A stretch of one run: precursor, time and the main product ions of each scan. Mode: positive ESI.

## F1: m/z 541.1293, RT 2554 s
Top (above 70% of base peak): [541.121]
Low (below 10%): [122.097	132.986	158.962	159.093	250.180	286.011	372.371	407.287	539.281]

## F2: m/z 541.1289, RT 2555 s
Top (above 70% of base peak): [541.121]
Low (below 10%): [87.006	129.986	134.997	157.080	223.073	226.955	362.308	404.679	485.777]

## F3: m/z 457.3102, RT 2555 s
Top (above 70% of base peak): [345.178]
High (30-70%): [233.053	457.303]
Mid (10-30%): [145.074	301.187	346.184]
Low (below 10%): [109.105	317.160	347.179	455.192]

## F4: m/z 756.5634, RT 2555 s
Top (above 70% of base peak): [146.981	184.073]
High (30-70%): [361.273]
Mid (10-30%): [164.012	362.277	392.293	551.499	573.485	697.471	753.564]

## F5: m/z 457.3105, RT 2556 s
Top (above 70% of base peak): [345.178]
High (30-70%): [233.054	457.304]
Mid (10-30%): [145.074	301.189	346.179	455.189]
Low (below 10%): [146.077	234.056	347.194]

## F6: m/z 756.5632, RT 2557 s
Top (above 70% of base peak): [146.981	184.073]
High (30-70%): [226.952	361.273	573.486	756.554]
Mid (10-30%): [362.280	392.296	697.474	698.480]

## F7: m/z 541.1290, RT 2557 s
Top (above 70% of base peak): [146.982]
High (30-70%): [158.967	179.837	197.976	226.941	323.226	401.283	476.220	497.288	537.412]

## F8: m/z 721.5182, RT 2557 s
Top (above 70% of base peak): [184.074]
High (30-70%): [721.513]
Mid (10-30%): [185.078	226.948]
Low (below 10%): [125.002	243.935	381.201	430.910	666.462	685.425]

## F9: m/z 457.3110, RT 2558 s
Top (above 70% of base peak): [345.178]
High (30-70%): [233.055	301.188	457.306]
Mid (10-30%): [145.072	346.183	455.185]
Low (below 10%): [189.062	235.061	315.158]

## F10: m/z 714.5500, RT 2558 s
Top (above 70% of base peak): [184.073]
High (30-70%): [226.950	655.465]
Mid (10-30%): [124.998	146.981	242.925	461.327	509.490	656.470	714.542]

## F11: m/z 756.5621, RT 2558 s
Top (above 70% of base peak): [146.982	184.074]
High (30-70%): [226.952	361.275	362.275	573.486	697.483	756.563]
Mid (10-30%): [121.104	392.288]

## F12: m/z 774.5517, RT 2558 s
Top (above 70% of base peak): [184.074]
Mid (10-30%): [164.010	226.951	385.273	387.292]
Low (below 10%): [120.967	185.078	362.926	430.912	633.523]

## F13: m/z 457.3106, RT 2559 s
Top (above 70% of base peak): [233.054	345.179]
High (30-70%): [301.188]
Mid (10-30%): [145.075	302.196	455.186]
Low (below 10%): [234.057	235.067	319.196	346.182]

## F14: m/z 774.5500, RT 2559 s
Top (above 70% of base peak): [184.074]
Mid (10-30%): [164.008	226.951	362.926	430.914]
Low (below 10%): [145.997	185.075	307.296	463.211	732.498]

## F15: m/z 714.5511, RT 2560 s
Top (above 70% of base peak): [184.073]
High (30-70%): [655.469	714.544]
Mid (10-30%): [146.984	226.956	509.493	510.490	531.480	656.473]
Low (below 10%): [711.173]

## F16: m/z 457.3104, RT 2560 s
Top (above 70% of base peak): [345.178]
High (30-70%): [233.053	301.185	457.305]
Mid (10-30%): [145.074	346.185]
Low (below 10%): [235.051	302.189	319.192	455.182]

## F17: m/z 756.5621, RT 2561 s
Top (above 70% of base peak): [146.982	184.073]
High (30-70%): [361.273]
Mid (10-30%): [226.953	308.302	362.273	392.294	612.538	697.481	698.480]

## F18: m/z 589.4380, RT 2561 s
Top (above 70% of base peak): [589.431]
Low (below 10%): [107.966	158.959	226.951	375.240	543.415	587.423	587.461]

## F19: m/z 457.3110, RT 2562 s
Top (above 70% of base peak): [233.054	345.180]
High (30-70%): [234.059	301.190	457.306]
Mid (10-30%): [145.073	302.187	346.184	455.193]
Low (below 10%): [315.153]

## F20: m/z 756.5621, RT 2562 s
Top (above 70% of base peak): [184.074]
High (30-70%): [146.982	361.273	362.272	697.477	756.561]
Mid (10-30%): [363.285	392.294	573.484	614.559]

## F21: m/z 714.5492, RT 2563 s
Top (above 70% of base peak): [184.073]
Mid (10-30%): [146.981	164.008	226.956	655.463	656.469	712.146	714.540]
Low (below 10%): [575.510	576.496]

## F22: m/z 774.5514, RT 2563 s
Top (above 70% of base peak): [184.073]
Mid (10-30%): [164.008	226.951	361.275	774.540]
Low (below 10%): [185.076	294.938	362.924	387.292	731.494]

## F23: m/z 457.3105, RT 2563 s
Top (above 70% of base peak): [345.178]
High (30-70%): [233.052	457.305]
Mid (10-30%): [145.072	301.188	346.182]
Low (below 10%): [175.015	235.056	315.156	455.330]

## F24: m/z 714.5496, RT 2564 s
Top (above 70% of base peak): [184.073]
High (30-70%): [655.475]
Mid (10-30%): [146.980	155.178	226.949	509.494	510.494	656.469	712.144	714.546]

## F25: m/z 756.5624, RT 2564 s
Top (above 70% of base peak): [184.073]
High (30-70%): [146.982	361.275	362.275	573.485]
Mid (10-30%): [226.950	363.280	466.324	574.480	697.480]

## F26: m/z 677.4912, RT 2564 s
Top (above 70% of base peak): [677.484]
High (30-70%): [226.951]
Mid (10-30%): [158.964	250.180]
Low (below 10%): [108.951	228.956	271.975	292.201	362.928	364.252]

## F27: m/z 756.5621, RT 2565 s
Top (above 70% of base peak): [146.980	184.074]
High (30-70%): [361.275	697.479	756.560]
Mid (10-30%): [307.295	362.277	392.296	573.488	574.485]

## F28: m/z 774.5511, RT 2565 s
Top (above 70% of base peak): [184.073]
Mid (10-30%): [164.008	226.950]
Low (below 10%): [185.076	362.927	385.269	387.294	430.911	731.506	772.617]

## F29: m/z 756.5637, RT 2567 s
Top (above 70% of base peak): [184.073]
High (30-70%): [146.982	361.271	573.486	697.466	756.557]
Mid (10-30%): [362.282	392.289	574.482	613.560]

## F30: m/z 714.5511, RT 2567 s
Top (above 70% of base peak): [184.074]
High (30-70%): [146.982]
Mid (10-30%): [362.925	509.488	655.468	656.479]
Low (below 10%): [226.949	575.501	711.145	712.154]

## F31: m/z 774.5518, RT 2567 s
Top (above 70% of base peak): [184.074]
Mid (10-30%): [164.010	185.076	226.952	774.543]
Low (below 10%): [361.275	362.929	385.274	387.290	430.916]

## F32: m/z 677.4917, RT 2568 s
Top (above 70% of base peak): [158.964	226.949]
High (30-70%): [265.130	265.968	270.977	291.163	314.274	362.925	449.169	460.264]

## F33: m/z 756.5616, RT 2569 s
Top (above 70% of base peak): [184.073]
High (30-70%): [146.983	697.481]
Mid (10-30%): [226.951	361.275	362.273	363.285	551.500	573.490	574.501]

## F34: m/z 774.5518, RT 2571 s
Top (above 70% of base peak): [184.074]
Mid (10-30%): [164.009	226.952]
Low (below 10%): [145.999	185.078	361.276	362.927	387.290	430.916	734.521]

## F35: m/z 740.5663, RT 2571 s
Top (above 70% of base peak): [184.075]
High (30-70%): [146.982	681.484]
Mid (10-30%): [185.079	226.954	265.965	362.925	535.512	603.536	682.486]

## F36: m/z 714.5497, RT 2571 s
Top (above 70% of base peak): [184.073]
High (30-70%): [655.472]
Mid (10-30%): [146.981	226.955	509.496	656.471	657.485	712.153	714.542]
Low (below 10%): [430.921]

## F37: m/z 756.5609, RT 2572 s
Top (above 70% of base peak): [184.073]
High (30-70%): [146.982	361.274	362.276	756.554]
Mid (10-30%): [226.957	363.280	393.293	573.490	697.481]

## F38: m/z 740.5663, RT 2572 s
Top (above 70% of base peak): [184.074]
High (30-70%): [146.981	226.952	681.482]
Mid (10-30%): [401.946	535.503	557.482	603.530	682.484	738.529]

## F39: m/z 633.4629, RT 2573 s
Top (above 70% of base peak): [226.952]
High (30-70%): [633.455]
Mid (10-30%): [158.965	362.928]
Low (below 10%): [149.065	208.786	227.962	250.256	324.317	631.181]

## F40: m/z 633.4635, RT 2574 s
Top (above 70% of base peak): [226.952]
Mid (10-30%): [158.962	362.924]
Low (below 10%): [184.182	227.954	294.188	294.938	421.255	489.391	631.169]

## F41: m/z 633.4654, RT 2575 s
Top (above 70% of base peak): [226.952]
Mid (10-30%): [158.964	631.166]
Low (below 10%): [228.952	273.176	294.941	295.222	335.260	362.932	384.318]

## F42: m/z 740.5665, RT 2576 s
Top (above 70% of base peak): [184.073]
High (30-70%): [146.979	681.486	682.488]
Mid (10-30%): [195.001	226.950	362.920	363.285	536.507	683.485]

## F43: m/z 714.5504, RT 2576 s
Top (above 70% of base peak): [184.075]
High (30-70%): [655.475]
Mid (10-30%): [146.981	226.951	242.928	509.494	575.505	656.468	657.469	714.542]

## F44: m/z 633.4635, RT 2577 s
Top (above 70% of base peak): [226.952	633.455]
Mid (10-30%): [158.964	294.942	362.919]
Low (below 10%): [227.954	228.956	383.314	430.919	631.168]

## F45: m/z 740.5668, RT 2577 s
Top (above 70% of base peak): [184.072]
High (30-70%): [146.981	681.486	682.494	740.559]
Mid (10-30%): [164.005	362.924	535.507	603.531	683.483]

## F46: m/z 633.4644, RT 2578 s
Top (above 70% of base peak): [226.951]
Mid (10-30%): [158.964	362.930	631.170]
Low (below 10%): [150.074	211.202	249.149	294.937	433.323	467.405]

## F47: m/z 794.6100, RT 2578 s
Top (above 70% of base peak): [184.074]
High (30-70%): [221.174]
Mid (10-30%): [146.981	220.168	250.178	266.171	362.307	732.496	735.531	736.542]

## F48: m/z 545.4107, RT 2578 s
Top (above 70% of base peak): [545.403]
Low (below 10%): [104.107	122.915	165.058	361.192	445.338	485.216	542.373	542.478	543.119]

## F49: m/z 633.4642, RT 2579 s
Top (above 70% of base peak): [226.951]
Mid (10-30%): [158.965	227.954]
Low (below 10%): [228.949	294.939	295.945	362.922	405.292	489.566	631.168]

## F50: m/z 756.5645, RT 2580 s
Top (above 70% of base peak): [146.981]
High (30-70%): [184.072	361.272	697.489	756.555]
Mid (10-30%): [164.008	226.952	307.299	362.281	573.484]

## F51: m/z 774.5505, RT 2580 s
Top (above 70% of base peak): [184.074]
High (30-70%): [226.953]
Mid (10-30%): [164.009	185.077	361.271	362.924	385.271	774.540]
Low (below 10%): [120.966	294.938]

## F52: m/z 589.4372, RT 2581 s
Top (above 70% of base peak): [589.428]
Mid (10-30%): [226.952]
Low (below 10%): [137.121	146.977	156.991	275.957	309.230	315.184	524.280	587.541]

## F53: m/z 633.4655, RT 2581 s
Top (above 70% of base peak): [226.952]
High (30-70%): [633.457]
Mid (10-30%): [158.962	228.952]
Low (below 10%): [227.004	227.949	273.186	294.941	362.926	582.679]

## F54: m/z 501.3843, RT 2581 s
Top (above 70% of base peak): [158.964	226.952]
Mid (10-30%): [90.977	175.009	226.985	249.143	339.287	462.348	499.334]
Low (below 10%): [331.261]

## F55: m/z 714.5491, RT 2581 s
Top (above 70% of base peak): [184.074]
High (30-70%): [655.473]
Mid (10-30%): [146.984	226.948	250.180	430.920	509.495	510.506	645.550	656.474]

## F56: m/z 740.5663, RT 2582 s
Top (above 70% of base peak): [184.073]
High (30-70%): [146.982	681.479	740.559]
Mid (10-30%): [164.010	226.950	597.482	603.535	682.487	738.579]

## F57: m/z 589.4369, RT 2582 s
Top (above 70% of base peak): [226.952	239.239	327.252	463.297	521.394	540.014	586.462]
High (30-70%): [587.410]

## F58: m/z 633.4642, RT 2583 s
Top (above 70% of base peak): [226.952]
High (30-70%): [633.456]
Mid (10-30%): [158.965	362.927]
Low (below 10%): [383.317	384.987	405.143	524.757	600.356	631.169]

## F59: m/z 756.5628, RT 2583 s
Top (above 70% of base peak): [146.981	184.073]
High (30-70%): [226.954	361.274]
Mid (10-30%): [119.085	362.277	551.504	573.481	697.489	698.477]

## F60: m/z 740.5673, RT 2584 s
Top (above 70% of base peak): [184.072]
High (30-70%): [146.984	226.953	681.482	682.483	740.560]
Mid (10-30%): [164.011	265.960	535.508	603.542]

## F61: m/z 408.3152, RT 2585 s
Top (above 70% of base peak): [250.178]
High (30-70%): [178.121]
Mid (10-30%): [122.057	136.074	150.088	164.105	184.074	192.137	193.145	251.182]

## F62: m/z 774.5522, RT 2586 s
Top (above 70% of base peak): [184.074]
High (30-70%): [164.010]
Mid (10-30%): [145.996	226.950	385.276	387.290	731.496	774.543]
Low (below 10%): [294.942	362.929]

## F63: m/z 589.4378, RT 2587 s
Top (above 70% of base peak): [589.430]
Low (below 10%): [120.963	123.092	226.944	266.284	340.200	348.297	366.898	457.304	587.409]

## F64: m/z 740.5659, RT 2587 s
Top (above 70% of base peak): [184.073	681.485]
High (30-70%): [682.482	740.561]
Mid (10-30%): [146.981	164.009	195.003	226.954	535.509	603.527]

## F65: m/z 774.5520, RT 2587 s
Top (above 70% of base peak): [184.073]
Mid (10-30%): [164.009	226.950	731.492	774.541]
Low (below 10%): [146.000	185.078	362.928	386.275	387.290]

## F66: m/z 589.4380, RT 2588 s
Top (above 70% of base peak): [226.955]
High (30-70%): [524.278]
Mid (10-30%): [112.032	158.968	187.043	223.177	250.174	275.171	325.274	560.709]

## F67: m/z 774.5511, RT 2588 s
Top (above 70% of base peak): [184.074]
Mid (10-30%): [164.008	185.078	226.951	362.926	731.491]
Low (below 10%): [120.968	361.276	385.275	387.284]

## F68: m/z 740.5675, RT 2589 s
Top (above 70% of base peak): [184.072]
High (30-70%): [226.951	681.487	682.491	740.557]
Mid (10-30%): [146.982	164.008	195.003	535.507	603.527]

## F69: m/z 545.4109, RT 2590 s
Top (above 70% of base peak): [135.004	136.002	164.107	206.149	365.353	543.175	543.401]
High (30-70%): [178.124	258.017	390.378]

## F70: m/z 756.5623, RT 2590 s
Top (above 70% of base peak): [146.979	184.072]
High (30-70%): [361.275	362.276	756.554]
Mid (10-30%): [226.949	363.280	573.485	574.484	697.466]

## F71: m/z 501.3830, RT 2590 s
Top (above 70% of base peak): [501.378]
High (30-70%): [158.965	226.954]
Low (below 10%): [108.077	128.954	207.098	251.080	339.286	499.310	499.363]

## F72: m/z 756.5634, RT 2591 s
Top (above 70% of base peak): [146.981	184.074]
High (30-70%): [361.269	697.481]
Mid (10-30%): [203.175	226.953	362.284	393.297	573.487	698.476]

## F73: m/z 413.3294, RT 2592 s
Top (above 70% of base peak): [330.273	411.288]

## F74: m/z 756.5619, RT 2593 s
Top (above 70% of base peak): [184.074]
High (30-70%): [146.981	226.949	361.273	362.279	573.490	697.470	756.552]
Mid (10-30%): [362.924	392.289]

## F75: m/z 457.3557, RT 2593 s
Top (above 70% of base peak): [455.186]
High (30-70%): [143.068	184.887	187.035	205.182	349.950	359.219]
Mid (10-30%): [188.039	287.020	387.273]

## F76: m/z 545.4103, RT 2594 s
Top (above 70% of base peak): [545.405]
Low (below 10%): [158.965	250.165	270.973	299.227	305.116	383.087	390.304	418.811	543.125]

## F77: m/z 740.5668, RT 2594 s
Top (above 70% of base peak): [184.074]
High (30-70%): [535.505	603.536	681.484	740.556]
Mid (10-30%): [158.961	226.951	557.494	682.491	683.476]

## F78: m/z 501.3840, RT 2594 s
Top (above 70% of base peak): [501.378]
High (30-70%): [158.965]
Mid (10-30%): [226.952]
Low (below 10%): [90.976	152.000	167.052	203.183	230.929	347.893	361.267]

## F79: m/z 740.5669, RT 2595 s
Top (above 70% of base peak): [184.073]
High (30-70%): [146.981	681.481	682.493]
Mid (10-30%): [155.178	164.005	226.954	557.485	603.535	683.500]

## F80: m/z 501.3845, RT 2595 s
Top (above 70% of base peak): [158.965]
High (30-70%): [226.952]
Low (below 10%): [90.977	159.004	160.968	161.055	231.922	248.943	255.250	337.295]

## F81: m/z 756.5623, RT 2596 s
Top (above 70% of base peak): [184.073]
High (30-70%): [146.981	361.272	362.279	697.481]
Mid (10-30%): [226.948	294.313	363.285	573.486	698.477]

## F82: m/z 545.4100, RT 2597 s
Top (above 70% of base peak): [226.944	263.171	270.109	368.285	470.410	489.416	511.336	529.545]
High (30-70%): [229.124	481.242]

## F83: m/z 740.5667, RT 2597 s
Top (above 70% of base peak): [184.073]
High (30-70%): [146.981	681.479	740.561]
Mid (10-30%): [164.008	226.951	362.926	535.508	603.531	682.487]

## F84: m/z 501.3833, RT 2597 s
Top (above 70% of base peak): [501.376]
Mid (10-30%): [158.964	226.951]
Low (below 10%): [90.982	129.988	159.968	160.966	175.013	367.187	499.348]

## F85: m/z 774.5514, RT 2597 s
Top (above 70% of base peak): [184.073]
Mid (10-30%): [164.007	226.952	362.923	385.273	731.490	774.546]
Low (below 10%): [158.962	185.078	430.916]

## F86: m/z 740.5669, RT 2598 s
Top (above 70% of base peak): [184.074	681.481	682.487]
High (30-70%): [146.982	185.075	226.953	535.505	557.486	740.560]
Mid (10-30%): [362.930]

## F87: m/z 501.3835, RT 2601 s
Top (above 70% of base peak): [158.964	226.949]
Mid (10-30%): [120.968	164.008	217.195]
Low (below 10%): [108.929	118.083	159.970	401.295	463.404]

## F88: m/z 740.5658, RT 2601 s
Top (above 70% of base peak): [184.074	681.480	740.558]
High (30-70%): [146.980	226.951	682.485]
Mid (10-30%): [401.944	535.512	603.530	683.489]

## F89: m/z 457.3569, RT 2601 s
Top (above 70% of base peak): [455.191]
High (30-70%): [158.964	187.035	401.020]
Mid (10-30%): [121.009	210.073	273.051	346.226	368.095	455.304]

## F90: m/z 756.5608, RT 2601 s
Top (above 70% of base peak): [146.981	184.073]
High (30-70%): [226.953	361.270	697.489	756.552]
Mid (10-30%): [331.282	362.276	393.295	573.483]

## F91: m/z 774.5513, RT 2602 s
Top (above 70% of base peak): [184.074]
Mid (10-30%): [164.008	226.953]
Low (below 10%): [158.965	185.076	361.275	362.929	385.274	387.290	731.491]

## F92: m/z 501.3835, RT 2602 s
Top (above 70% of base peak): [501.377]
Mid (10-30%): [158.965	226.951]
Low (below 10%): [120.088	159.964	175.018	301.203	481.719	498.337	499.352]

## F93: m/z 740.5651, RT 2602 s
Top (above 70% of base peak): [184.072	681.485	740.559]
High (30-70%): [146.983	226.950	535.509	682.490]
Mid (10-30%): [158.964	164.008	603.529]

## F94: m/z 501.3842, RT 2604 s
Top (above 70% of base peak): [501.377]
Mid (10-30%): [158.963	226.949]
Low (below 10%): [120.971	146.994	227.963	400.697	437.240	468.666	485.790]

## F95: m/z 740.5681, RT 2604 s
Top (above 70% of base peak): [184.073	681.481]
High (30-70%): [146.982	740.558]
Mid (10-30%): [164.008	226.952	535.511	557.488	603.534	682.483]

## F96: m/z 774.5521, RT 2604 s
Top (above 70% of base peak): [184.073]
Mid (10-30%): [164.008	226.952	387.290	774.541]
Low (below 10%): [120.968	294.935	633.530	731.502	732.497]

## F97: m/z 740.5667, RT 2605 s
Top (above 70% of base peak): [184.073	740.558]
High (30-70%): [146.981	681.482	682.488]
Mid (10-30%): [164.011	226.952	265.963	535.500	536.522]

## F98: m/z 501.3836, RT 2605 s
Top (above 70% of base peak): [501.377]
Mid (10-30%): [158.963	226.951]
Low (below 10%): [90.979	120.966	184.885	186.136	227.958	339.295	499.361]

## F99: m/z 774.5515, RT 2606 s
Top (above 70% of base peak): [184.074]
High (30-70%): [164.007]
Mid (10-30%): [226.950	362.927	774.546]
Low (below 10%): [185.076	294.932	385.278	387.288	731.497]

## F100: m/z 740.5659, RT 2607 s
Top (above 70% of base peak): [184.074	681.486	740.560]
High (30-70%): [146.982	682.487]
Mid (10-30%): [164.010	226.952	242.930	557.487	603.528]

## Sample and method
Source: Homo sapiens
MS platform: maXis
Study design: Sputum samples from people with cystic fibrosis are compared with samples from non-CF (healthy) individuals by LC-MS/MS on a maXis instrument. The design supports a comparison of disease groups.
Run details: clinical group: cystic fibrosis; material: sputum; method: maXis instrument, HPLC
Project: CF sputum HPLC CF v non-CF maxis
Keywords: Cystic Fibrosis
Accession: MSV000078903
